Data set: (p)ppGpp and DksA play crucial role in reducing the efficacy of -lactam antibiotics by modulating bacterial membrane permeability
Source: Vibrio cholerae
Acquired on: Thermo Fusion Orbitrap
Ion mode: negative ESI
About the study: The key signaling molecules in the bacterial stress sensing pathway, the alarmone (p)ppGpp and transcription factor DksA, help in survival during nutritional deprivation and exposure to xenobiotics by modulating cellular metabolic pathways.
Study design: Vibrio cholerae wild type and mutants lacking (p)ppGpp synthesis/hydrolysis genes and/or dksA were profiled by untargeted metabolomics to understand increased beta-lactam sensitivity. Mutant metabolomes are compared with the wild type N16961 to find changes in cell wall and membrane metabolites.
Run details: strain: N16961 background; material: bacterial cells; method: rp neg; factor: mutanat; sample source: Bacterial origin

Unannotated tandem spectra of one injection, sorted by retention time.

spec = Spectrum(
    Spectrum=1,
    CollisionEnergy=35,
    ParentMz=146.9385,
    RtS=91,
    msms={61.988: 100}
)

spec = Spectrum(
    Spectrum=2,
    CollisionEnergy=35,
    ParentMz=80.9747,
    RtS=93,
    msms={75.005: 100, 75.030: 97}
)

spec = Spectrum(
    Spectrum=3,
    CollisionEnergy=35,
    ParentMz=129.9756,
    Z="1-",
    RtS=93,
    msms={61.988: 100}
)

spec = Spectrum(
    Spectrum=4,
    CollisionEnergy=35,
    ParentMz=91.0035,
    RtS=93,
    msms={57.480: 82, 62.771: 100}
)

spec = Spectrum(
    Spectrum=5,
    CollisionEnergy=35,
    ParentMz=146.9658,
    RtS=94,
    msms={61.988: 100}
)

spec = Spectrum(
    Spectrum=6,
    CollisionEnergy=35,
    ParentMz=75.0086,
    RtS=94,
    msms={64.329: 8, 69.276: 7, 75.008: 100}
)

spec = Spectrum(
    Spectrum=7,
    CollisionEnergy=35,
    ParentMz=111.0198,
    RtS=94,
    msms={50.373: 33, 53.871: 29, 54.410: 30, 54.758: 28, 59.832: 34, 60.706: 34, 108.677: 32, 111.019: 100}
)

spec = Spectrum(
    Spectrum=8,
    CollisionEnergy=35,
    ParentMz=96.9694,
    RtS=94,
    msms={78.959: 100, 79.957: 61}
)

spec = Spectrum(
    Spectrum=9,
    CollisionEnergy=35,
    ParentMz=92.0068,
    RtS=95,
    msms={57.796: 100, 62.639: 75, 64.407: 86, 67.883: 95, 69.355: 96, 73.142: 80, 75.749: 83, 77.590: 74, 80.146: 75}
)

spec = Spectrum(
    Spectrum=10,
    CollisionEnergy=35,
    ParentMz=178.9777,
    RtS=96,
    msms={52.933: 10, 56.064: 10, 69.953: 9, 74.088: 9, 75.886: 10, 90.998: 100, 92.082: 10, 94.993: 10, 130.889: 10, 134.988: 92}
)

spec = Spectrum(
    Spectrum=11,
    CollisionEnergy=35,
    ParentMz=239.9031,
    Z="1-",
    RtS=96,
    msms={54.814: 31, 56.155: 24, 76.713: 27, 86.123: 28, 173.555: 100, 198.066: 26, 206.912: 26}
)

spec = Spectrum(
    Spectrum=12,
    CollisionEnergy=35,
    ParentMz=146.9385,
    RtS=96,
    msms={61.988: 100}
)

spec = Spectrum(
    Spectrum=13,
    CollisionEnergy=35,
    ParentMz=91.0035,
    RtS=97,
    msms={50.270: 89, 55.232: 94, 56.130: 83, 62.776: 100, 63.321: 81, 70.993: 80, 76.098: 93, 82.086: 84, 86.149: 88, 87.233: 91}
)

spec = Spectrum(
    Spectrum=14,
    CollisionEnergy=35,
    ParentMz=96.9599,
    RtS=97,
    msms={78.959: 76, 79.957: 55, 96.960: 100}
)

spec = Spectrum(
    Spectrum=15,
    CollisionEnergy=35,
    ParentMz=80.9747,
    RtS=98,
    msms={56.453: 88, 57.226: 91, 59.906: 100, 62.142: 90, 62.960: 98, 64.028: 86}
)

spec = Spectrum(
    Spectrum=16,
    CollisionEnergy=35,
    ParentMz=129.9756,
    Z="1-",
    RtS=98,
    msms={61.988: 100}
)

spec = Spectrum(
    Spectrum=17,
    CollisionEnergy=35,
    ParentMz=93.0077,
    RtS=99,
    msms={51.123: 78, 56.821: 79, 58.605: 97, 60.619: 100, 61.097: 90, 61.163: 84, 66.391: 89, 71.476: 92, 76.975: 92}
)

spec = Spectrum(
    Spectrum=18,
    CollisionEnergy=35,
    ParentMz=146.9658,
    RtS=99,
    msms={61.988: 100}
)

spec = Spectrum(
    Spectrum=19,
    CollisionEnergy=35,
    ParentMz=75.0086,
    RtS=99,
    msms={54.306: 8, 57.296: 8, 57.505: 10, 59.403: 7, 60.950: 8, 67.064: 8, 72.993: 8, 75.008: 100}
)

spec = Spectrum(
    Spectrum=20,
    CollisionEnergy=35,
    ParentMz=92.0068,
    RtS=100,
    msms={55.969: 100, 63.845: 84, 67.838: 75, 83.426: 68}
)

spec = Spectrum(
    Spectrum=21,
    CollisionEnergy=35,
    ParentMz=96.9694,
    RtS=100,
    msms={78.959: 100, 79.957: 68}
)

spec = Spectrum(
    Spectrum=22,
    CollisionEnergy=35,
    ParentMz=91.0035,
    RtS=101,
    msms={54.253: 86, 72.088: 94, 75.995: 93, 85.929: 100}
)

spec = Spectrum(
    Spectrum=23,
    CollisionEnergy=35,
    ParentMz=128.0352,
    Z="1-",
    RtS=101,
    msms={50.243: 4, 64.786: 5, 79.267: 4, 82.030: 5, 83.141: 4, 88.181: 5, 96.069: 4, 97.713: 5, 107.342: 5, 128.035: 100}
)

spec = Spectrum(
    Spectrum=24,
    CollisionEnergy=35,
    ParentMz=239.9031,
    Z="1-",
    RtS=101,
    msms={69.910: 99, 89.058: 81, 125.087: 89, 137.093: 100, 196.912: 87}
)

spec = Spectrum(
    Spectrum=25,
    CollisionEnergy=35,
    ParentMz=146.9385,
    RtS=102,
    msms={61.988: 100}
)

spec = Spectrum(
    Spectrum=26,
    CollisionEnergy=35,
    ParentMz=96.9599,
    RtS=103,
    msms={78.959: 64, 79.957: 52, 96.960: 100}
)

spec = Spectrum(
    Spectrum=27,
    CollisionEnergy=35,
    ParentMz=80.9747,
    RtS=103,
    msms={63.300: 100, 66.098: 83, 69.864: 90, 74.758: 92, 76.918: 90}
)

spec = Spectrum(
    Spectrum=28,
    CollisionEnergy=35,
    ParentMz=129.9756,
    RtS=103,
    msms={61.988: 100}
)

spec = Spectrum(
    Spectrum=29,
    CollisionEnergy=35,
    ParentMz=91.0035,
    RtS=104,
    msms={79.139: 91, 83.543: 100, 85.650: 89}
)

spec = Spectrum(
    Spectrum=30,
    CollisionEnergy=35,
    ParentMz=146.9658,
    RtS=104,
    msms={61.988: 100}
)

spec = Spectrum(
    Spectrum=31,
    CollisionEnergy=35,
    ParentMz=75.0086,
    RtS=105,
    msms={55.679: 8, 69.929: 10, 75.008: 100}
)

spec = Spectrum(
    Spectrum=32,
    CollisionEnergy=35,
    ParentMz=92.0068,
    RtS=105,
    msms={50.195: 84, 51.667: 87, 56.047: 87, 57.517: 91, 59.481: 100, 63.994: 82, 67.050: 87, 71.318: 80, 87.261: 96}
)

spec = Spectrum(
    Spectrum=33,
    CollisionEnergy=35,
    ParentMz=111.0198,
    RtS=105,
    msms={85.964: 33, 95.887: 27, 100.081: 28, 111.019: 100}
)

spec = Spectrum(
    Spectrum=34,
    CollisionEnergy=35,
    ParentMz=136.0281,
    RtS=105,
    msms={65.014: 30, 66.009: 9, 66.017: 5, 92.025: 100, 93.022: 9, 93.028: 35, 136.028: 8}
)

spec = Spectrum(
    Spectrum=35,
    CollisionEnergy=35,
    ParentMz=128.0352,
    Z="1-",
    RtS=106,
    msms={56.482: 3, 57.393: 3, 58.346: 3, 71.551: 3, 72.413: 4, 72.941: 3, 76.129: 3, 76.380: 3, 77.355: 3, 95.031: 3, 101.838: 3, 112.442: 3, 128.035: 100}
)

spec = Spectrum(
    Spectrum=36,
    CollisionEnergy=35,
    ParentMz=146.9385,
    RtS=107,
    msms={61.988: 100}
)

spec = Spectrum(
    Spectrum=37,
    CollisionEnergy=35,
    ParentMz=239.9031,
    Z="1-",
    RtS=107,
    msms={52.641: 85, 54.323: 81, 55.929: 79, 63.019: 75, 73.279: 82, 84.333: 89, 84.698: 85, 87.250: 88, 87.773: 83, 109.791: 99, 120.207: 94, 120.212: 97, 122.532: 82, 131.285: 100, 131.395: 94, 139.779: 87, 160.198: 82}
)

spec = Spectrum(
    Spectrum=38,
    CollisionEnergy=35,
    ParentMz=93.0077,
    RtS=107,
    msms={52.084: 86, 59.169: 81, 65.790: 100, 69.908: 90, 71.529: 82, 71.917: 86, 84.582: 88}
)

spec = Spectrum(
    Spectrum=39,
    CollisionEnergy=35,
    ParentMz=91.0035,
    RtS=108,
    msms={53.521: 75, 64.721: 65, 69.017: 70, 71.811: 66, 83.264: 75, 87.277: 81, 88.654: 100}
)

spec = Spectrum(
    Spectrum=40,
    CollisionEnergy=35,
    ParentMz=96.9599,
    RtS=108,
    msms={78.959: 64, 79.957: 45, 96.960: 100}
)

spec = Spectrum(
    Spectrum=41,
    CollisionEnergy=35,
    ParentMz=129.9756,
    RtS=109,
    msms={61.988: 100}
)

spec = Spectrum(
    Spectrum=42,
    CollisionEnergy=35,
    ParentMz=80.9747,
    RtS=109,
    msms={51.489: 94, 51.710: 100, 58.527: 82, 73.742: 91}
)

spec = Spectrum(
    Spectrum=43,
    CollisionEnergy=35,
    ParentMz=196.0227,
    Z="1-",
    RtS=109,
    msms={53.030: 7, 61.988: 21, 84.983: 7, 128.035: 100, 160.841: 19}
)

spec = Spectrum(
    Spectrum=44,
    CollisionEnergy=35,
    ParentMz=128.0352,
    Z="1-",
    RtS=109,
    msms={55.457: 4, 56.272: 5, 95.148: 5, 118.853: 5, 128.035: 100}
)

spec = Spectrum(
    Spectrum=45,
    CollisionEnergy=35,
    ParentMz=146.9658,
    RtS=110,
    msms={61.988: 100}
)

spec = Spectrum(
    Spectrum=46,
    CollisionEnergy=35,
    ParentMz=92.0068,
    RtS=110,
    msms={76.228: 82, 87.625: 82, 87.899: 100}
)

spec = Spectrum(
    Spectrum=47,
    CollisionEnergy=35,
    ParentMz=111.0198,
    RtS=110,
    msms={61.893: 33, 74.020: 36, 108.060: 36, 111.019: 100}
)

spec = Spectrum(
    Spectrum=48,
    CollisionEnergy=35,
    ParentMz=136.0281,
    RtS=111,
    msms={65.014: 32, 66.009: 13, 92.025: 100, 93.022: 8, 93.029: 41, 136.029: 7}
)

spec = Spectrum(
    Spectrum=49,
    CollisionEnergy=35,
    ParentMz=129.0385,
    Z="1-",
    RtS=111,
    msms={50.012: 100, 52.769: 94, 53.633: 77, 60.320: 87, 71.620: 82, 76.899: 95, 90.719: 88}
)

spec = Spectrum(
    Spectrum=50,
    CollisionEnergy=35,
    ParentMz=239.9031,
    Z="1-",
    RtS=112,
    msms={51.672: 38, 52.394: 38, 57.465: 41, 58.608: 37, 69.234: 36, 69.983: 40, 92.899: 40, 126.404: 39, 131.763: 38, 137.643: 43, 164.632: 39, 173.555: 100}
)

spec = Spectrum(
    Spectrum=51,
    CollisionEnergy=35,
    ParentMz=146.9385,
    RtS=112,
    msms={61.988: 100}
)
